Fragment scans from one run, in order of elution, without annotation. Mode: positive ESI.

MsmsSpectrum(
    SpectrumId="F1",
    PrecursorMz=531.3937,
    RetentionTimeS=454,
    mzs=[240.9258, 337.1937, 469.2230, 531.3874],
    intensities=[4, 5, 4, 100]
)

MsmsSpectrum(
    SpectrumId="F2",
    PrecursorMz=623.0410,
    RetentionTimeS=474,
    mzs=[331.9520, 393.9708, 413.9757, 415.9695, 455.9873, 475.9950, 477.9921, 540.0064, 558.0148, 623.0323],
    intensities=[9, 12, 12, 10, 15, 15, 28, 81, 22, 100]
)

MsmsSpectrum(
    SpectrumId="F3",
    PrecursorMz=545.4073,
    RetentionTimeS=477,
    mzs=[545.3458, 545.4003],
    intensities=[5, 100]
)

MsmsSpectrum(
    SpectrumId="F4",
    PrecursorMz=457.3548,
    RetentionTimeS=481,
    mzs=[173.0168],
    intensities=[100]
)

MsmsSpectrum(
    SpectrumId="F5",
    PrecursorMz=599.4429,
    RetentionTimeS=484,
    mzs=[319.1954, 320.1956, 325.2120, 337.2064, 338.2078, 339.2074, 355.2196, 356.2160, 381.1506, 543.3994],
    intensities=[27, 6, 4, 100, 14, 3, 14, 3, 2, 2]
)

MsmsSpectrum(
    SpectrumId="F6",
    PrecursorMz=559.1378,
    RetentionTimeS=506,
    mzs=[225.0587, 227.0411, 283.0480, 299.0608, 301.0564, 356.0676, 357.0628, 373.1025, 497.2583, 559.1304],
    intensities=[4, 4, 4, 5, 5, 3, 5, 4, 3, 100]
)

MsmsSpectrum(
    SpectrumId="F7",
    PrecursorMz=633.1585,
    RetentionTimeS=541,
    mzs=[223.0607, 242.8423, 285.0071, 287.0023, 355.0750, 356.0721, 357.0685, 358.0726, 373.1021, 633.1505],
    intensities=[2, 1, 2, 1, 2, 2, 4, 1, 2, 100]
)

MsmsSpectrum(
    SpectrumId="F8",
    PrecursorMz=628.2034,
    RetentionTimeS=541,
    mzs=[73.0463, 223.0642, 267.0005, 285.0082, 299.0614, 355.0692, 356.0721, 357.0657, 371.1002, 429.0894],
    intensities=[28, 79, 29, 52, 71, 100, 41, 26, 26, 25]
)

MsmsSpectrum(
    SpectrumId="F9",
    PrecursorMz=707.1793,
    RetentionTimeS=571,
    mzs=[73.0476, 223.0620, 301.0570, 342.0208, 355.0820, 356.0679, 357.0666, 358.0622, 431.0807, 707.1694],
    intensities=[2, 2, 2, 1, 2, 2, 5, 2, 2, 100]
)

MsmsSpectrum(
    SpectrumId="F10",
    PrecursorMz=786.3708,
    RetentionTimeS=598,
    mzs=[137.0936, 151.0742, 155.1116, 175.1112, 362.1095, 754.3384, 755.3375, 782.1903, 783.1856, 784.1846],
    intensities=[3, 4, 3, 5, 4, 14, 9, 22, 100, 60]
)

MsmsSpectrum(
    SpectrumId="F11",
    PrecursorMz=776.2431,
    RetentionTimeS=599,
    mzs=[223.0622, 297.0811, 299.0646, 355.0708, 356.0703, 357.0664, 359.0265, 371.1000, 372.1021, 429.0880],
    intensities=[22, 22, 24, 100, 42, 21, 37, 44, 23, 35]
)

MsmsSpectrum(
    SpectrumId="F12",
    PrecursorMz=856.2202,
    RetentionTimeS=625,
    mzs=[299.0633, 355.0678, 356.0675, 357.0655, 358.0681, 371.1005, 372.1010, 373.0988, 430.0868, 431.0858],
    intensities=[33, 74, 71, 100, 39, 70, 42, 76, 39, 42]
)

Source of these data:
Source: Homo sapiens
Instrument: maXis
Preparation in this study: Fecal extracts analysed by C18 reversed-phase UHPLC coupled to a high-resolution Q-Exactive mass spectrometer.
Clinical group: Crohn's disease
Material: feces
Dataset: IBD Severity Part 2 Human Samples
